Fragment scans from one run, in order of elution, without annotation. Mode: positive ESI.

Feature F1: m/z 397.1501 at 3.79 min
109.0652 / 31
135.0805 / 30
145.1017 / 32
159.0808 / 35
171.1170 / 33
173.0963 / 31
185.0955 / 31
201.0916 / 29
213.0918 / 32
215.1075 / 40
217.0854 / 31
227.1077 / 46
229.1225 / 32
231.1010 / 32
241.1222 / 34
245.1166 / 47
255.1031 / 45
259.0963 / 29
269.1178 / 45
273.1134 / 40
287.0938 / 34
287.1289 / 66
297.1129 / 45
301.1087 / 31
305.1043 / 32
315.1239 / 85
319.1221 / 42
333.0984 / 36
333.1357 / 88
337.1369 / 32
343.1195 / 49
351.1485 / 35
361.1318 / 72
365.1336 / 36
379.1436 / 100
380.1342 / 37

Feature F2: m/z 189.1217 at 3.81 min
121.0650 / 4
153.0371 / 4
171.0795 / 100
189.1219 / 22

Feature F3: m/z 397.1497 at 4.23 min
109.0648 / 30
145.1013 / 31
157.1012 / 38
159.0809 / 29
163.0752 / 29
173.0964 / 34
187.1122 / 28
201.0913 / 35
203.1069 / 32
215.1073 / 33
227.1072 / 46
229.1229 / 36
231.1020 / 34
241.1229 / 39
245.1170 / 40
255.1017 / 39
259.0960 / 35
259.1340 / 31
269.1178 / 40
271.1340 / 32
273.1131 / 38
287.1288 / 61
291.1245 / 28
297.1126 / 33
301.1082 / 34
315.1238 / 69
315.1597 / 28
319.1205 / 40
333.1348 / 82
337.1297 / 29
343.1192 / 30
351.1449 / 31
361.1300 / 79
361.1709 / 31
379.1417 / 100
380.1346 / 35

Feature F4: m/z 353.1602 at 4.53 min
109.0650 / 45
119.0858 / 36
145.1015 / 37
151.0757 / 39
157.1015 / 39
159.1171 / 37
161.0965 / 38
163.0753 / 36
168.0479 / 46
171.1170 / 39
173.0959 / 53
187.1118 / 45
189.0912 / 38
201.0909 / 44
201.1278 / 41
215.1076 / 52
229.0868 / 41
229.1228 / 62
243.1012 / 44
243.1385 / 62
247.0955 / 36
257.1161 / 36
261.1108 / 46
271.1335 / 74
275.1279 / 38
289.1086 / 65
289.1442 / 100
299.1284 / 45
307.1189 / 51
307.1558 / 47
317.1033 / 39
317.1397 / 77
321.1444 / 48
335.1145 / 64
335.1531 / 88
336.1461 / 42

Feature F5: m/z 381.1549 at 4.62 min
109.0650 / 31
145.1014 / 33
147.0807 / 32
157.1014 / 33
159.0808 / 35
159.1172 / 35
161.0967 / 29
171.1173 / 33
187.1123 / 32
189.0918 / 29
199.1123 / 30
201.0915 / 34
203.1068 / 33
211.1125 / 34
215.1070 / 41
225.1279 / 30
229.1223 / 46
243.1011 / 34
243.1385 / 37
257.1174 / 62
271.0984 / 31
271.1335 / 57
275.1288 / 41
285.1136 / 29
289.1455 / 39
299.1287 / 64
299.1648 / 31
303.1246 / 36
317.1406 / 65
327.1240 / 32
335.1505 / 56
345.1344 / 71
345.1713 / 29
349.1395 / 54
363.1465 / 100
381.1589 / 100

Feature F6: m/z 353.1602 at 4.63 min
95.0493 / 38
107.0858 / 37
109.0652 / 42
119.0857 / 41
123.0805 / 39
145.1015 / 40
157.1014 / 39
159.0809 / 35
161.0962 / 50
173.0964 / 50
187.1121 / 47
189.0916 / 40
199.1120 / 37
201.0908 / 57
201.1274 / 40
203.1070 / 39
215.1072 / 52
217.1230 / 38
229.1226 / 61
243.1017 / 46
243.1388 / 58
247.0950 / 36
257.1177 / 42
261.1107 / 42
271.1334 / 67
275.1297 / 45
289.1089 / 53
289.1442 / 90
299.1285 / 39
307.1188 / 46
307.1559 / 41
317.1398 / 94
321.1447 / 42
335.1143 / 61
335.1529 / 98
353.1650 / 100

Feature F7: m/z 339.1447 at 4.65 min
109.0651 / 36
119.0856 / 35
135.0807 / 37
145.1014 / 44
147.0808 / 34
157.1014 / 34
159.0807 / 34
159.1170 / 34
161.0963 / 41
171.1172 / 39
173.0963 / 59
175.0756 / 34
175.1117 / 38
177.0914 / 41
187.1119 / 49
189.0912 / 35
191.1064 / 39
201.0913 / 46
203.1071 / 36
205.1221 / 33
215.1069 / 69
219.1009 / 34
229.1227 / 61
233.1168 / 48
243.1019 / 39
247.1339 / 48
257.1173 / 61
261.1104 / 45
275.1288 / 93
293.1398 / 54
303.1241 / 67
303.1604 / 39
307.1286 / 49
321.1363 / 100
321.1731 / 37
339.1496 / 92

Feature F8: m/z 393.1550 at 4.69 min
95.0494 / 25
105.0702 / 25
109.0650 / 23
119.0859 / 26
120.0811 / 37
123.0806 / 24
145.1012 / 21
149.0236 / 38
150.0271 / 38
157.1017 / 23
159.0807 / 22
171.1167 / 27
187.1114 / 21
199.1127 / 29
211.1127 / 22
213.1283 / 23
215.1071 / 28
227.1064 / 26
229.1216 / 22
241.1232 / 31
255.1012 / 23
255.1389 / 25
269.1184 / 33
283.1336 / 41
287.1293 / 27
301.1446 / 32
311.1290 / 40
315.1247 / 38
329.1398 / 62
347.1523 / 48
357.1326 / 45
357.1747 / 24
361.1377 / 28
375.1479 / 76
375.1874 / 38
393.1596 / 100

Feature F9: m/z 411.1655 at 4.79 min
83.0495 / 40
95.0492 / 36
109.0650 / 46
157.1013 / 37
163.0756 / 40
173.0964 / 44
175.0757 / 37
187.1122 / 39
199.1120 / 39
201.0916 / 35
215.1075 / 42
227.1079 / 48
229.1234 / 37
231.1018 / 46
241.1229 / 43
255.1028 / 41
255.1382 / 42
259.1321 / 43
269.1181 / 54
273.1130 / 48
283.1334 / 47
287.1284 / 60
301.1082 / 40
301.1439 / 52
311.1281 / 40
315.1237 / 47
329.1394 / 88
333.1360 / 41
347.1503 / 100
351.1475 / 36
357.1315 / 47
365.1620 / 45
375.1439 / 96
393.1577 / 94
394.1500 / 39
411.1612 / 67

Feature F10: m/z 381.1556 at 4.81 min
109.0649 / 37
135.0807 / 29
145.1014 / 31
157.1019 / 31
173.0963 / 36
183.1170 / 30
185.0964 / 35
187.1121 / 30
189.0909 / 32
201.0912 / 33
203.1070 / 32
211.1125 / 37
215.1072 / 42
229.1226 / 48
239.1075 / 31
243.1022 / 31
243.1382 / 38
253.1232 / 30
255.1387 / 30
257.1177 / 61
271.1334 / 58
275.1288 / 40
285.1132 / 39
289.1446 / 38
299.1286 / 65
299.1649 / 30
303.1244 / 43
317.1395 / 87
327.1232 / 33
327.1603 / 30
335.1504 / 43
345.1339 / 72
345.1712 / 37
349.1392 / 45
363.1472 / 100
381.1588 / 90

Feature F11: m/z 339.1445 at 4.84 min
109.0651 / 31
119.0858 / 38
131.0859 / 31
133.1014 / 34
145.1014 / 43
157.1012 / 36
159.0807 / 35
159.1172 / 37
161.0961 / 42
171.1171 / 33
173.0966 / 46
175.1120 / 31
177.0910 / 30
187.1120 / 52
189.0915 / 36
191.1065 / 39
201.0916 / 37
205.1219 / 32
215.1071 / 69
219.1018 / 33
229.1227 / 52
233.1170 / 50
243.1019 / 43
247.1335 / 39
257.1180 / 57
257.1541 / 38
261.1134 / 71
275.1285 / 87
275.1642 / 32
279.1257 / 31
293.1396 / 68
303.1236 / 81
303.1600 / 43
307.1276 / 43
321.1355 / 97
339.1473 / 100

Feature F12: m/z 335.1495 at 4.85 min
93.0701 / 30
105.0701 / 29
107.0857 / 31
109.0649 / 36
119.0857 / 34
123.0807 / 32
135.0807 / 33
143.0858 / 33
145.1015 / 34
147.0811 / 31
157.1014 / 47
159.1170 / 37
161.0962 / 38
171.1171 / 37
173.0966 / 40
175.1118 / 31
183.1171 / 38
187.1121 / 39
201.1276 / 41
211.1118 / 36
215.1061 / 43
225.1279 / 33
229.1224 / 55
243.0992 / 32
243.1378 / 54
253.1232 / 30
257.1151 / 32
267.1604 / 41
271.1339 / 82
275.1341 / 36
289.1451 / 73
299.1290 / 57
303.1342 / 67
317.1065 / 30
317.1420 / 100
317.1796 / 40

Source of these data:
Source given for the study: environmental samples
Instrument: Q Exactive
Study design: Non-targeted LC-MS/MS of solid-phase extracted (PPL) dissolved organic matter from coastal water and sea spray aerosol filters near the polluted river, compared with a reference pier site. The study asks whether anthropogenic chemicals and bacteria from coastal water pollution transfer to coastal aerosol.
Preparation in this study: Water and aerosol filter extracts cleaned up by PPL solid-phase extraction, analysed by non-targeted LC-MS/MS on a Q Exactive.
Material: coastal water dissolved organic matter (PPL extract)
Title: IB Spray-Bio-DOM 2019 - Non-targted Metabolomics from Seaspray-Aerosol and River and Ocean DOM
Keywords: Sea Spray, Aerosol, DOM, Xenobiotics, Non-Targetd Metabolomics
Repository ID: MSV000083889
